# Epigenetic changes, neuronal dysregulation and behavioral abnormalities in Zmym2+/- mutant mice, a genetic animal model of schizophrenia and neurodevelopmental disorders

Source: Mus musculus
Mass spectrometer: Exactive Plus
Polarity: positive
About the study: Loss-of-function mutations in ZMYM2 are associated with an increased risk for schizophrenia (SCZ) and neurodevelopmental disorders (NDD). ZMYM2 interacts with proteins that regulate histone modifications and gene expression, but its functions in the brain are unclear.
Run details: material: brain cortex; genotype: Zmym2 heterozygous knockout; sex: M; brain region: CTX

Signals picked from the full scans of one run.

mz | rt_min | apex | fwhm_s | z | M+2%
928.585 | 9.55 | 1.7e5 | 4 | 1 | -
825.616 | 9.55 | 1.4e5 | 5 | - | -
498.415 | 9.55 | 1.3e5 | 293 | - | -
634.511 | 9.55 | 1.0e5 | 5 | - | -
834.671 | 9.55 | 9.2e4 | 3 | - | -
500.431 | 9.55 | 8.9e4 | 30 | - | -
612.433 | 9.55 | 8.3e4 | 3 | - | -
603.535 | 9.56 | 1.5e5 | 8 | 1 | -
659.502 | 9.56 | 1.1e5 | 5 | 1 | -
554.462 | 9.56 | 1.1e5 | 7 | - | -
472.400 | 9.56 | 9.4e4 | 15 | - | -
486.379 | 9.56 | 8.8e4 | 4 | - | -
805.640 | 9.56 | 8.3e4 | 3 | - | -
413.363 | 9.56 | 7.7e4 | 6 | - | -
844.583 | 9.56 | 1.6e5 | 3 | 1 | -
228.196 | 9.56 | 1.0e5 | 34 | - | -
600.520 | 9.56 | 9.4e4 | 18 | - | -
644.531 | 9.57 | 4.7e5 | 5 | - | -
644.561 | 9.57 | 1.4e5 | 4 | - | -
842.589 | 9.57 | 1.4e5 | 6 | 1 | -
872.627 | 9.57 | 1.1e5 | 2 | - | -
226.181 | 9.57 | 7.7e4 | 3 | - | -
703.599 | 9.57 | 4.7e5 | 3 | - | -
670.537 | 9.57 | 4.2e5 | 3 | - | -
633.507 | 9.57 | 2.2e5 | 5 | - | -
361.274 | 9.57 | 2.0e5 | 4 | - | -
752.505 | 9.57 | 1.2e5 | 3 | - | -
287.237 | 9.57 | 1.0e5 | 3 | - | -
666.585 | 9.57 | 1.0e5 | 2 | - | -
844.664 | 9.57 | 9.4e4 | 3 | - | -
596.526 | 9.57 | 8.1e4 | 22 | - | -
556.458 | 9.58 | 8.7e4 | 19 | - | -
735.515 | 9.58 | 7.8e4 | 2 | - | -
288.922 | 9.58 | 7.4e4 | 3 | - | -
665.582 | 9.58 | 5.8e5 | 3 | - | -
704.600 | 9.58 | 2.1e5 | 3 | - | -
627.535 | 9.58 | 1.5e5 | 5 | - | -
649.517 | 9.58 | 9.9e4 | 4 | - | -
731.608 | 9.58 | 8.1e4 | 2 | - | -
236.066 | 9.59 | 8.7e4 | 3 | - | -
241.217 | 9.59 | 8.6e4 | 23 | - | -
765.585 | 9.59 | 7.9e4 | 3 | - | -
740.603 | 9.60 | 9.1e4 | 11 | - | -
430.353 | 9.60 | 7.9e4 | 9 | - | -
361.223 | 9.60 | 7.8e4 | 5 | - | -
799.669 | 9.60 | 3.9e5 | 3 | - | -
484.400 | 9.60 | 1.4e5 | 268 | - | -
540.463 | 9.60 | 1.3e5 | 23 | - | -
699.219 | 9.60 | 8.6e4 | 2 | - | -
718.635 | 9.60 | 8.4e4 | 4 | - | -
337.274 | 9.60 | 7.4e4 | 4 | - | -
284.332 | 9.60 | 7.2e4 | 3 | - | -
766.655 | 9.61 | 7.6e5 | 4 | 1 | 18
762.646 | 9.61 | 7.3e5 | 3 | 1 | 16
640.624 | 9.61 | 5.0e5 | 4 | 1 | 15
624.641 | 9.61 | 3.6e5 | 4 | - | -
886.630 | 9.61 | 1.5e5 | 5 | 1 | -
651.652 | 9.61 | 1.2e5 | 4 | - | -
858.525 | 9.61 | 1.2e5 | 13 | - | -
894.635 | 9.61 | 1.2e5 | 5 | - | -
816.714 | 9.61 | 1.1e5 | 3 | - | -
450.158 | 9.61 | 9.2e4 | 3 | - | -
846.635 | 9.61 | 8.9e4 | 2 | - | -
668.595 | 9.61 | 7.8e5 | 3 | 1 | 13
651.533 | 9.61 | 1.1e5 | 3 | - | -
604.603 | 9.61 | 9.5e4 | 4 | - | -
360.324 | 9.61 | 8.9e4 | 3 | - | -
583.567 | 9.61 | 8.3e4 | 2 | - | -
909.636 | 9.61 | 7.3e4 | 2 | - | -
628.603 | 9.62 | 3.5e5 | 4 | 1 | -
558.510 | 9.62 | 2.0e5 | 7 | - | -
868.607 | 9.62 | 1.8e5 | 4 | 1 | -
622.613 | 9.62 | 1.4e5 | 3 | 1 | -
413.267 | 9.62 | 9.9e4 | 10 | - | -
610.505 | 9.62 | 8.6e4 | 22 | - | -
815.712 | 9.62 | 2.2e5 | 3 | - | -
833.717 | 9.62 | 1.2e5 | 2 | - | -
862.557 | 9.62 | 7.5e4 | 3 | - | -
625.644 | 9.62 | 2.1e5 | 4 | - | -
859.518 | 9.62 | 1.2e5 | 5 | - | -
625.519 | 9.62 | 8.9e4 | 3 | - | -
630.581 | 9.63 | 1.4e5 | 3 | - | -
620.562 | 9.63 | 9.0e4 | 3 | - | -
526.448 | 9.63 | 1.2e5 | 17 | - | -
794.605 | 9.64 | 2.9e5 | 4 | 1 | -
874.675 | 9.64 | 1.0e5 | 6 | - | -
897.592 | 9.64 | 8.9e4 | 3 | - | -
693.542 | 9.64 | 8.4e4 | 6 | - | -
814.528 | 9.64 | 8.1e4 | 2 | - | -
631.528 | 9.64 | 8.0e4 | 3 | - | -
774.539 | 9.64 | 7.0e5 | 4 | 1 | -
608.598 | 9.64 | 4.0e5 | 3 | 1 | -
796.621 | 9.64 | 3.4e5 | 6 | 1 | -
343.296 | 9.64 | 2.8e5 | 46 | - | -
339.345 | 9.64 | 2.0e5 | 294 | - | -
589.556 | 9.64 | 1.6e5 | 3 | - | -
768.524 | 9.64 | 1.4e5 | 5 | 1 | -
512.432 | 9.64 | 1.4e5 | 265 | - | -
590.587 | 9.64 | 1.3e5 | 2 | - | -
399.347 | 9.64 | 1.2e5 | 24 | - | -
627.576 | 9.64 | 1.2e5 | 5 | - | -
820.595 | 9.64 | 1.1e5 | 3 | - | -
430.889 | 9.64 | 1.1e5 | 6 | - | -
528.427 | 9.64 | 1.0e5 | 21 | - | -
598.505 | 9.64 | 1.0e5 | 18 | - | -
467.410 | 9.64 | 9.2e4 | 11 | - | -
397.368 | 9.64 | 8.9e4 | 17 | - | -
481.426 | 9.64 | 7.9e4 | 6 | - | -
748.586 | 9.65 | 1.8e5 | 3 | 1 | -
832.598 | 9.65 | 1.3e5 | 5 | - | -
453.394 | 9.65 | 1.1e5 | 8 | - | -
486.416 | 9.65 | 1.0e5 | 9 | - | -
836.508 | 9.65 | 9.6e4 | 4 | - | -
453.358 | 9.65 | 9.5e4 | 2 | - | -
758.569 | 9.65 | 8.4e4 | 1 | - | -
432.886 | 9.65 | 7.6e4 | 8 | - | -
726.625 | 9.65 | 7.6e4 | 9 | - | -
638.608 | 9.65 | 1.3e5 | 4 | - | -
397.332 | 9.65 | 1.3e5 | 17 | - | -
842.527 | 9.65 | 1.2e5 | 5 | - | -
554.479 | 9.65 | 1.2e5 | 6 | - | -
255.232 | 9.65 | 1.1e5 | 161 | - | -
226.181 | 9.65 | 9.6e4 | 5 | - | -
568.494 | 9.65 | 9.5e4 | 28 | - | -
532.440 | 9.65 | 9.2e4 | 20 | - | -
272.259 | 9.65 | 8.6e4 | 10 | - | -
388.254 | 9.65 | 8.1e4 | 2 | - | -
575.502 | 9.65 | 7.6e4 | 2 | - | -
828.648 | 9.66 | 4.7e5 | 3 | 1 | 21
648.629 | 9.66 | 4.2e5 | 4 | 1 | -
798.601 | 9.66 | 3.3e5 | 4 | - | -
850.636 | 9.66 | 2.8e5 | 4 | - | -
626.573 | 9.66 | 2.6e5 | 4 | - | -
612.520 | 9.66 | 1.1e5 | 13 | - | -
282.279 | 9.66 | 1.0e5 | 2 | - | -
734.596 | 9.66 | 9.9e4 | 3 | - | -
807.573 | 9.66 | 9.0e4 | 7 | - | -
467.374 | 9.66 | 8.4e4 | 5 | - | -
514.448 | 9.66 | 8.0e4 | 7 | - | -
365.305 | 9.66 | 8.0e4 | 10 | - | -
842.727 | 9.66 | 5.8e5 | 3 | - | -
630.618 | 9.66 | 3.3e5 | 4 | - | -
411.384 | 9.66 | 8.4e4 | 26 | - | -
819.544 | 9.66 | 8.3e4 | 3 | - | -
372.320 | 9.66 | 7.7e4 | 9 | - | -
689.591 | 9.66 | 1.3e5 | 4 | - | -
542.442 | 9.66 | 1.2e5 | 10 | - | -
383.316 | 9.66 | 1.1e5 | 14 | - | -
529.463 | 9.66 | 8.0e4 | 7 | - | -
427.379 | 9.66 | 7.6e4 | 6 | - | -
555.535 | 9.67 | 2.5e5 | 3 | - | -
570.437 | 9.67 | 1.1e5 | 29 | - | -
596.489 | 9.67 | 9.2e4 | 40 | - | -
586.577 | 9.67 | 8.0e4 | 3 | - | -
680.435 | 9.67 | 6.2e5 | 4 | 1 | -
824.555 | 9.67 | 5.7e5 | 5 | - | -
710.474 | 9.67 | 2.5e5 | 5 | 1 | -
631.622 | 9.67 | 1.8e5 | 4 | - | -
411.347 | 9.67 | 1.5e5 | 12 | - | -
666.640 | 9.67 | 1.4e5 | 5 | 1 | -
900.651 | 9.67 | 1.3e5 | 4 | - | -
626.500 | 9.67 | 9.8e4 | 16 | - | -
815.111 | 9.67 | 9.7e4 | 3 | - | -
584.453 | 9.67 | 9.2e4 | 7 | - | -
790.103 | 9.67 | 7.8e4 | 2 | - | -
819.695 | 9.68 | 5.4e5 | 3 | 1 | -
728.604 | 9.68 | 2.3e5 | 5 | 1 | -
868.735 | 9.68 | 1.8e5 | 3 | 1 | -
843.731 | 9.68 | 1.6e5 | 4 | - | -
421.322 | 9.68 | 1.3e5 | 9 | - | -
514.411 | 9.68 | 1.2e5 | 10 | - | -
917.643 | 9.68 | 1.2e5 | 3 | - | -
327.290 | 9.68 | 1.1e5 | 16 | - | -
577.518 | 9.68 | 9.3e4 | 5 | - | -
892.542 | 9.68 | 8.9e4 | 3 | - | -
791.562 | 9.68 | 8.8e4 | 3 | - | -
886.525 | 9.68 | 7.9e4 | 4 | - | -
771.654 | 9.68 | 7.8e4 | 3 | - | -
416.337 | 9.68 | 7.4e4 | 4 | - | -
845.719 | 9.68 | 2.8e5 | 3 | - | -
818.538 | 9.68 | 2.2e5 | 4 | - | -
652.624 | 9.68 | 1.5e5 | 3 | - | -
789.664 | 9.68 | 1.3e5 | 2 | - | -
556.538 | 9.68 | 1.3e5 | 3 | - | -
851.640 | 9.68 | 1.2e5 | 5 | - | -
754.618 | 9.68 | 1.0e5 | 3 | - | -
456.369 | 9.68 | 9.9e4 | 35 | - | -
743.623 | 9.68 | 9.7e4 | 10 | - | -
400.341 | 9.68 | 9.1e4 | 287 | - | -
481.389 | 9.68 | 8.7e4 | 4 | - | -
556.421 | 9.68 | 8.6e4 | 2 | - | -
528.463 | 9.68 | 8.3e4 | 8 | - | -
852.634 | 9.69 | 5.1e5 | 4 | - | -
825.558 | 9.69 | 3.2e5 | 5 | - | -
654.333 | 9.69 | 2.4e5 | 296 | - | -
355.321 | 9.69 | 1.1e5 | 17 | - | -
909.532 | 9.69 | 1.1e5 | 5 | - | -
385.332 | 9.69 | 1.0e5 | 15 | - | -
904.649 | 9.69 | 7.8e4 | 2 | - | -
701.413 | 9.69 | 7.4e4 | 5 | - | -
447.347 | 9.69 | 1.8e5 | 293 | - | -
547.400 | 9.69 | 1.0e5 | 15 | - | -
444.369 | 9.69 | 7.8e4 | 17 | - | -
624.556 | 9.69 | 7.3e4 | 2 | - | -
634.614 | 9.70 | 3.0e5 | 3 | 1 | -
846.723 | 9.70 | 1.6e5 | 2 | - | -
584.525 | 9.70 | 9.7e4 | 14 | - | -
297.279 | 9.70 | 8.8e4 | 139 | - | -
444.405 | 9.70 | 8.8e4 | 16 | - | -
361.222 | 9.70 | 7.6e4 | 3 | - | -
853.636 | 9.70 | 2.7e5 | 3 | 1 | -
433.331 | 9.70 | 1.7e5 | 292 | - | -
921.638 | 9.70 | 8.5e4 | 3 | - | -
343.285 | 9.70 | 7.2e4 | 4 | - | -
798.638 | 9.70 | 3.8e5 | 3 | - | -
826.570 | 9.70 | 3.4e5 | 5 | 1 | -
451.452 | 9.70 | 1.4e5 | 3 | - | -
468.478 | 9.70 | 1.1e5 | 5 | - | -
818.594 | 9.71 | 7.1e5 | 5 | 1 | -
656.598 | 9.71 | 9.8e4 | 3 | - | -
888.646 | 9.71 | 4.2e5 | 3 | 1 | 19
848.554 | 9.71 | 1.3e5 | 1 | - | -
858.526 | 9.71 | 1.0e5 | 13 | - | -
794.620 | 9.72 | 2.0e5 | 3 | - | -
801.558 | 9.72 | 1.5e5 | 5 | - | -
800.653 | 9.72 | 5.5e5 | 4 | 1 | -
665.592 | 9.72 | 3.5e5 | 3 | - | -
804.652 | 9.72 | 3.4e5 | 3 | 1 | -
869.673 | 9.72 | 1.9e5 | 3 | - | -
799.641 | 9.72 | 1.6e5 | 4 | - | -
582.474 | 9.72 | 9.5e4 | 20 | - | -
862.675 | 9.73 | 5.8e5 | 3 | 1 | 20
669.543 | 9.73 | 5.5e5 | 4 | 1 | -
621.534 | 9.73 | 2.7e5 | 4 | - | -
846.599 | 9.73 | 2.1e5 | 4 | 1 | -
678.604 | 9.73 | 2.0e5 | 4 | 1 | -
797.590 | 9.73 | 1.5e5 | 5 | - | -
820.597 | 9.73 | 1.1e5 | 5 | - | -
330.300 | 9.73 | 1.0e5 | 50 | - | -
300.290 | 9.73 | 9.3e4 | 18 | - | -
654.567 | 9.73 | 9.0e4 | 7 | - | -
598.546 | 9.73 | 7.6e4 | 2 | - | -
566.551 | 9.73 | 7.2e4 | 4 | - | -
793.615 | 9.73 | 3.2e5 | 5 | - | -
800.554 | 9.73 | 3.0e5 | 5 | - | -
840.692 | 9.73 | 2.7e5 | 3 | 1 | -
892.653 | 9.73 | 1.3e5 | 3 | - | -
772.663 | 9.73 | 1.2e5 | 9 | - | -
597.546 | 9.73 | 1.1e5 | 4 | - | -
538.539 | 9.73 | 9.7e4 | 18 | - | -
584.453 | 9.73 | 8.7e4 | 6 | - | -
685.517 | 9.73 | 8.4e4 | 4 | 1 | -
655.599 | 9.73 | 7.6e4 | 4 | - | -
796.586 | 9.74 | 3.5e5 | 5 | - | -
442.389 | 9.74 | 1.2e5 | 291 | - | -
635.502 | 9.74 | 4.5e5 | 4 | 1 | 15
790.677 | 9.74 | 2.0e5 | 3 | - | -
878.640 | 9.74 | 1.9e5 | 3 | 1 | -
854.605 | 9.74 | 1.0e5 | 6 | 1 | -
923.608 | 9.75 | 3.5e5 | 6 | - | -
369.300 | 9.75 | 7.9e4 | 22 | - | -
848.658 | 9.75 | 3.5e5 | 5 | 1 | -
314.277 | 9.75 | 1.5e5 | 6 | - | -
832.618 | 9.75 | 1.0e5 | 2 | - | -
611.581 | 9.75 | 9.9e4 | 3 | - | -
721.595 | 9.76 | 1.1e5 | 6 | - | -
601.517 | 9.77 | 5.7e5 | 4 | 1 | -
596.562 | 9.77 | 3.0e5 | 4 | 1 | -
610.578 | 9.77 | 2.2e5 | 4 | - | -
598.578 | 9.77 | 1.5e5 | 4 | 1 | -
340.293 | 9.77 | 8.2e4 | 4 | - | -
612.593 | 9.77 | 2.7e5 | 4 | 1 | -
617.492 | 9.77 | 8.1e4 | 3 | - | -
844.607 | 9.78 | 4.1e5 | 5 | 1 | -
563.541 | 9.78 | 1.4e5 | 3 | - | -
830.605 | 9.78 | 1.3e5 | 4 | - | -
849.643 | 9.78 | 1.2e5 | 2 | - | -
603.533 | 9.78 | 6.9e5 | 4 | 1 | -
581.551 | 9.78 | 4.6e5 | 4 | 1 | -
924.610 | 9.78 | 1.6e5 | 6 | - | -
858.680 | 9.78 | 1.0e5 | 6 | 1 | -
660.593 | 9.78 | 9.0e4 | 4 | - | -
240.269 | 9.78 | 8.8e4 | 3 | - | -
624.236 | 9.78 | 8.0e4 | 3 | - | -
651.533 | 9.78 | 2.9e5 | 3 | 1 | -
646.577 | 9.78 | 1.9e5 | 3 | 1 | -
906.618 | 9.78 | 1.7e5 | 6 | 1 | -
903.653 | 9.78 | 1.5e5 | 3 | 1 | -
998.290 | 9.78 | 1.5e5 | 3 | 1 | 85
426.319 | 9.78 | 1.4e5 | 3 | 2 | -
656.597 | 9.78 | 1.3e5 | 3 | - | -
921.646 | 9.78 | 1.3e5 | 3 | 1 | -
569.434 | 9.78 | 1.1e5 | 8 | - | -
866.591 | 9.78 | 8.1e4 | 6 | 1 | -
950.640 | 9.78 | 7.7e4 | 7 | - | -
226.952 | 9.79 | 9.7e4 | 10 | - | -
812.544 | 9.79 | 8.0e4 | 7 | - | -
920.644 | 9.80 | 2.3e5 | 3 | - | -
234.951 | 9.80 | 8.7e4 | 11 | - | -
878.666 | 9.80 | 8.2e4 | 3 | - | -
685.436 | 9.80 | 1.9e5 | 10 | - | -
653.549 | 9.81 | 1.2e5 | 4 | - | -
714.250 | 9.81 | 7.2e4 | 3 | - | -
670.577 | 9.81 | 2.7e5 | 4 | 1 | -
780.668 | 9.82 | 1.9e5 | 4 | 1 | -
686.439 | 9.82 | 9.5e4 | 8 | - | -
675.533 | 9.82 | 3.8e5 | 3 | 1 | -
553.460 | 9.82 | 3.1e5 | 9 | - | -
825.657 | 9.82 | 2.0e5 | 4 | - | -
684.593 | 9.82 | 1.2e5 | 3 | 1 | -
577.481 | 9.82 | 1.1e5 | 7 | - | -
744.590 | 9.82 | 4.4e5 | 5 | 1 | -
828.588 | 9.82 | 2.9e5 | 3 | 1 | -
850.570 | 9.82 | 1.2e5 | 3 | 1 | -
457.272 | 9.82 | 1.1e5 | 8 | - | -
766.575 | 9.82 | 9.8e4 | 5 | 1 | -
854.650 | 9.82 | 9.6e4 | 3 | - | -
691.507 | 9.82 | 8.8e4 | 3 | - | -
477.370 | 9.82 | 7.8e4 | 45 | - | -
791.563 | 9.82 | 7.4e4 | 7 | - | -
800.617 | 9.83 | 3.6e5 | 4 | 1 | -
836.635 | 9.83 | 2.0e5 | 3 | 1 | -
670.547 | 9.83 | 1.3e5 | 3 | - | -
654.639 | 9.83 | 1.1e5 | 3 | - | -
556.530 | 9.83 | 9.3e4 | 5 | - | -
252.046 | 9.83 | 2.0e5 | 10 | - | -
554.463 | 9.83 | 1.1e5 | 11 | - | -
835.627 | 9.84 | 1.4e5 | 8 | - | -
922.771 | 9.84 | 1.0e5 | 8 | 1 | -
949.624 | 9.84 | 9.1e4 | 3 | - | -
732.648 | 9.84 | 8.7e4 | 3 | 1 | -
804.264 | 9.84 | 8.2e4 | 4 | 1 | -
692.656 | 9.84 | 7.6e4 | 2 | - | -
661.517 | 9.85 | 5.1e5 | 3 | 1 | 17
864.646 | 9.85 | 4.8e5 | 5 | 1 | -
677.549 | 9.85 | 2.6e5 | 3 | 1 | -
660.569 | 9.85 | 9.1e4 | 2 | - | -
841.690 | 9.85 | 7.4e4 | 3 | - | -
604.603 | 9.85 | 3.9e5 | 3 | 1 | -
442.302 | 9.85 | 1.8e5 | 11 | - | -
908.650 | 9.86 | 5.0e5 | 3 | 1 | 24
952.613 | 9.86 | 2.1e5 | 3 | 1 | -
623.560 | 9.86 | 1.0e5 | 2 | - | -
794.610 | 9.86 | 9.2e4 | 5 | - | -
946.597 | 9.86 | 7.7e4 | 2 | - | -
342.309 | 9.86 | 7.5e4 | 5 | - | -
749.590 | 9.86 | 7.2e4 | 9 | - | -
686.609 | 9.86 | 1.2e5 | 5 | 1 | -
930.635 | 9.86 | 1.1e5 | 5 | 1 | 55
695.558 | 9.87 | 4.5e5 | 3 | 1 | -
804.648 | 9.87 | 3.9e5 | 4 | 1 | -
605.550 | 9.87 | 2.7e5 | 4 | 1 | -
627.533 | 9.87 | 2.4e5 | 3 | 1 | -
456.405 | 9.87 | 1.1e5 | 47 | - | -
824.698 | 9.87 | 5.1e5 | 3 | 1 | 14
758.650 | 9.87 | 1.4e5 | 7 | 1 | -
690.603 | 9.87 | 5.6e5 | 3 | 1 | 16
339.289 | 9.87 | 3.8e5 | 4 | 1 | -
572.525 | 9.87 | 3.2e5 | 8 | 1 | -
672.592 | 9.87 | 2.6e5 | 4 | 1 | -
855.691 | 9.87 | 2.0e5 | 3 | 1 | -
622.577 | 9.88 | 2.6e5 | 3 | 1 | -
913.649 | 9.88 | 1.6e5 | 4 | - | -
854.684 | 9.88 | 1.6e5 | 3 | - | -
744.635 | 9.88 | 1.5e5 | 8 | - | -
926.660 | 9.88 | 1.1e5 | 3 | - | -
963.691 | 9.88 | 1.0e5 | 4 | - | -
327.078 | 9.88 | 9.1e4 | 281 | - | -
416.374 | 9.88 | 8.0e4 | 13 | - | -
919.665 | 9.88 | 2.6e5 | 4 | 1 | -
704.619 | 9.88 | 2.2e5 | 3 | 1 | -
636.593 | 9.88 | 1.8e5 | 3 | - | -
929.635 | 9.88 | 1.3e5 | 3 | - | -
361.274 | 9.88 | 9.1e4 | 3 | - | -
793.558 | 9.88 | 7.9e4 | 18 | - | -
789.685 | 9.89 | 6.8e5 | 3 | 1 | 16
629.551 | 9.89 | 1.5e5 | 6 | - | -
668.348 | 9.89 | 1.3e5 | 22 | - | -
890.666 | 9.89 | 1.0e5 | 3 | 1 | -
934.628 | 9.89 | 1.0e5 | 4 | - | -
393.336 | 9.89 | 7.7e4 | 23 | - | -
600.520 | 9.89 | 7.3e4 | 17 | - | -
666.640 | 9.89 | 4.5e5 | 4 | 1 | -
868.651 | 9.89 | 3.6e5 | 4 | 1 | -
756.633 | 9.89 | 1.4e5 | 5 | 1 | -
660.593 | 9.89 | 1.0e5 | 4 | 1 | -
937.657 | 9.89 | 8.3e4 | 4 | - | -
486.416 | 9.89 | 8.2e4 | 25 | - | -
500.395 | 9.89 | 8.0e4 | 7 | - | -
626.500 | 9.89 | 7.3e4 | 21 | - | -
467.410 | 9.89 | 7.3e4 | 47 | - | -
646.577 | 9.90 | 2.5e5 | 3 | 1 | -
847.669 | 9.90 | 1.7e5 | 2 | 2 | -
302.269 | 9.90 | 1.6e5 | 288 | - | -
470.421 | 9.90 | 1.2e5 | 292 | - | -
607.566 | 9.90 | 1.1e5 | 3 | - | -
638.608 | 9.90 | 9.5e4 | 4 | - | -
624.592 | 9.90 | 8.7e4 | 4 | - | -
637.597 | 9.90 | 8.3e4 | 3 | - | -
839.703 | 9.90 | 7.6e4 | 3 | - | -
